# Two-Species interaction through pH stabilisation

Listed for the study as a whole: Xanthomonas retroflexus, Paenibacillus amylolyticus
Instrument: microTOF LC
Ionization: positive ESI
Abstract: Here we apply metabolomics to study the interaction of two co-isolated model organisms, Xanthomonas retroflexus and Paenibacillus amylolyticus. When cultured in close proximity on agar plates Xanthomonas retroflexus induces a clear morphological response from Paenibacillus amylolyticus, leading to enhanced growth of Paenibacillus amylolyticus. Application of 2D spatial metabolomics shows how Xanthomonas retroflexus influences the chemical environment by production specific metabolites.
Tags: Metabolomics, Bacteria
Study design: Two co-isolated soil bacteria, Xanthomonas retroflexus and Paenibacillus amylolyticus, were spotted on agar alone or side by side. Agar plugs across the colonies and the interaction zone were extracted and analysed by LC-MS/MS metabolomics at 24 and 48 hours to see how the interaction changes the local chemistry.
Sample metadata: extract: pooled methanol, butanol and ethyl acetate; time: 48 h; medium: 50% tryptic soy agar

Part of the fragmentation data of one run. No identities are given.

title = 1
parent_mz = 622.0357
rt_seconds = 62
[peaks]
331.955: 2
393.968: 4
413.977: 3
415.969: 3
455.989: 4
475.992: 4
477.988: 7
540.006: 18
558.012: 6
622.029: 100

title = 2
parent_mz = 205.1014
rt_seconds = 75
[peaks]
115.057: 33
117.060: 38
118.067: 100
130.067: 19
132.081: 16
142.067: 21
143.075: 70
144.082: 32
146.062: 54
170.062: 15

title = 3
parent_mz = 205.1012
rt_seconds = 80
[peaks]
115.057: 26
117.060: 30
118.068: 100
130.066: 15
132.083: 18
142.067: 20
143.075: 53
144.081: 23
146.063: 35
159.093: 16

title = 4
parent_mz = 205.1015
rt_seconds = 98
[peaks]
115.057: 31
117.060: 24
118.067: 100
130.066: 19
132.082: 17
142.067: 24
143.074: 64
144.081: 27
146.062: 50
170.062: 16

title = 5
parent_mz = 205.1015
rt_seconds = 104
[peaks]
115.057: 33
117.061: 28
118.068: 100
130.067: 13
132.082: 13
142.067: 24
143.074: 60
144.082: 30
146.063: 51
170.063: 11

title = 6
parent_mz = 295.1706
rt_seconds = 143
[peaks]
91.054: 26
119.050: 32
120.059: 6
136.078: 100
137.081: 9

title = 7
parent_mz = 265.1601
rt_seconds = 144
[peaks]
103.056: 17
116.072: 5
120.082: 100
121.086: 11
166.091: 7

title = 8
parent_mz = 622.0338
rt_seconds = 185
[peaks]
331.957: 4
351.969: 3
393.971: 5
413.981: 4
455.993: 4
475.995: 5
477.991: 7
540.007: 21
558.017: 5
622.031: 100

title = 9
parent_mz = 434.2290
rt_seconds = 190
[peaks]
110.073: 70
129.105: 84
176.119: 30
207.149: 26
221.139: 23
226.120: 37
251.151: 26
263.142: 100
337.155: 20
355.164: 24

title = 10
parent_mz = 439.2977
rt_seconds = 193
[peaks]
183.152: 34
184.154: 4
211.146: 35
212.150: 4
229.157: 100
230.159: 20
326.210: 77
327.213: 14

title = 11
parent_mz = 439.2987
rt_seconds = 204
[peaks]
116.073: 10
183.152: 62
184.154: 10
211.147: 100
212.150: 15
229.157: 24
324.230: 5
326.210: 14

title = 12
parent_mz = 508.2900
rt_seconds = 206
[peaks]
136.078: 44
155.084: 13
183.151: 19
217.137: 15
229.157: 100
230.160: 19
244.169: 20
249.164: 13
337.228: 19
365.221: 12

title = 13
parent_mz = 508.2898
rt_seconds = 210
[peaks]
136.078: 62
155.084: 49
183.152: 44
217.136: 62
229.156: 32
244.169: 88
245.138: 23
252.136: 34
337.225: 100
365.220: 49

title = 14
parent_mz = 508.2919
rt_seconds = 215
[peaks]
136.078: 41
155.084: 51
183.152: 36
217.137: 68
240.173: 19
244.168: 96
252.137: 32
261.126: 24
337.225: 100
365.219: 51

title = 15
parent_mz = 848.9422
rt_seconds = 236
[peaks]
226.125: 5
244.132: 23
245.130: 6
263.142: 10
341.185: 100
342.186: 17
346.150: 5
360.193: 8
474.207: 11
684.347: 10

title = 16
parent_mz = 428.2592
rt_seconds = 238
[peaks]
169.136: 33
171.116: 39
197.130: 34
199.111: 52
263.141: 42
280.170: 16
296.198: 40
298.179: 100
369.254: 17
397.245: 38

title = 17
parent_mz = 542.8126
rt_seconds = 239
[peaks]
169.137: 21
195.086: 8
197.130: 25
230.117: 26
263.142: 100
264.143: 21
296.198: 27
298.181: 16
360.193: 56
361.198: 11

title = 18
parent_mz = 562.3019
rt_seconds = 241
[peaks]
120.083: 33
129.105: 21
217.135: 21
226.156: 41
263.141: 100
264.144: 24
326.176: 21
373.224: 21
389.221: 21
536.284: 24

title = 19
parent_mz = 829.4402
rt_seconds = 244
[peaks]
209.095: 11
226.121: 24
244.131: 31
341.184: 100
342.187: 16
395.229: 8
406.209: 8
434.204: 20
526.269: 10
673.338: 9

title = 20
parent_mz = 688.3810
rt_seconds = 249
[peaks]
116.073: 19
169.135: 95
197.129: 30
241.084: 15
338.137: 100
339.137: 14
409.211: 57
410.232: 17
437.203: 58
438.209: 17

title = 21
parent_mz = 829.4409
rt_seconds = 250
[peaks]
209.094: 10
226.122: 24
244.132: 38
341.185: 100
342.186: 21
395.230: 11
406.208: 9
434.203: 22
526.270: 10
673.337: 11

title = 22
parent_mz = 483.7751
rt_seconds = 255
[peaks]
169.136: 81
197.131: 74
263.141: 100
264.142: 22
296.198: 90
310.143: 35
360.193: 43
381.213: 34
395.266: 31
409.209: 28

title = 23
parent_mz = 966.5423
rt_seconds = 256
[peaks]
263.142: 17
360.194: 100
361.196: 17
381.215: 6
409.209: 17
480.282: 5
508.276: 19
509.279: 5

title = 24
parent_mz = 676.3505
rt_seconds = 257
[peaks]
120.081: 8
129.103: 8
217.134: 14
226.156: 26
245.135: 10
263.141: 100
264.146: 17
326.175: 12
376.172: 14
389.219: 9

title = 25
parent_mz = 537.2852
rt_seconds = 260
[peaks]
129.104: 38
169.135: 33
217.135: 48
226.157: 47
240.139: 27
245.130: 26
263.141: 100
306.221: 22
326.173: 22
389.195: 25

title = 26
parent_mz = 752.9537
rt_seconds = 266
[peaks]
211.147: 7
263.141: 58
264.145: 9
308.200: 5
360.193: 100
361.197: 22
409.243: 4
638.351: 5

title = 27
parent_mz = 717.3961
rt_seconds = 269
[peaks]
169.134: 28
245.117: 100
292.130: 16
310.142: 31
342.186: 18
381.214: 35
409.208: 67
455.265: 24
508.277: 25
583.321: 31

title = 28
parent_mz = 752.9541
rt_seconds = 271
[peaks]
183.150: 4
211.148: 5
263.141: 55
264.144: 9
308.202: 5
360.193: 100
361.195: 20

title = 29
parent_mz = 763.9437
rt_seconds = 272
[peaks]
183.151: 12
211.147: 19
263.143: 37
264.146: 7
308.198: 6
360.192: 100
361.198: 26
707.394: 18
707.897: 14
708.398: 6

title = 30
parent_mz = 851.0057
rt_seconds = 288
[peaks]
169.135: 54
183.152: 19
211.147: 30
231.173: 45
338.137: 54
409.210: 63
437.205: 100
438.206: 22
441.308: 31
550.287: 28

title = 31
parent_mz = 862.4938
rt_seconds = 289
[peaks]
169.135: 52
183.152: 13
211.147: 22
231.172: 28
338.137: 39
409.212: 27
437.204: 45
649.821: 15
812.451: 12
862.489: 100

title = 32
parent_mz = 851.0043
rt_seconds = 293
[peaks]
169.136: 50
183.152: 29
211.146: 35
231.173: 59
338.136: 54
409.209: 62
437.203: 100
438.208: 23
441.307: 30
550.286: 28

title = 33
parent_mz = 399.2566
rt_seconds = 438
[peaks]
138.129: 12
144.068: 6
156.067: 7
166.126: 6
184.134: 55
185.138: 6
212.128: 7
296.294: 8
352.321: 100
353.327: 25

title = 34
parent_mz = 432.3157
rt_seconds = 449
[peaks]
99.044: 4
172.113: 18
200.110: 16
218.120: 54
219.122: 7
246.113: 13
386.307: 100
387.309: 30
432.309: 9

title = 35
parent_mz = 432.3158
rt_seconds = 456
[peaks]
172.113: 13
200.109: 15
218.119: 56
219.122: 12
246.113: 12
264.125: 4
386.306: 100
387.308: 31
388.314: 4

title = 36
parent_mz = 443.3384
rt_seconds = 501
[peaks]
283.264: 17
284.266: 6
300.292: 4
340.320: 29
341.326: 8
440.409: 6
441.405: 3
443.333: 100

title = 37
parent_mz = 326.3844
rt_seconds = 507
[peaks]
186.225: 18
187.224: 4
326.381: 100

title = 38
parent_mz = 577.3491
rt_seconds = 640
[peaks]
315.116: 8
337.102: 7
371.184: 5
393.161: 39
394.166: 5
449.223: 100
450.226: 21
465.216: 8
505.286: 70
506.288: 16

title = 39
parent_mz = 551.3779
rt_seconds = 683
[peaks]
263.200: 6
313.183: 100
314.186: 11

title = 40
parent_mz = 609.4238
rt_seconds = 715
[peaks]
369.207: 54
441.231: 100
479.272: 53
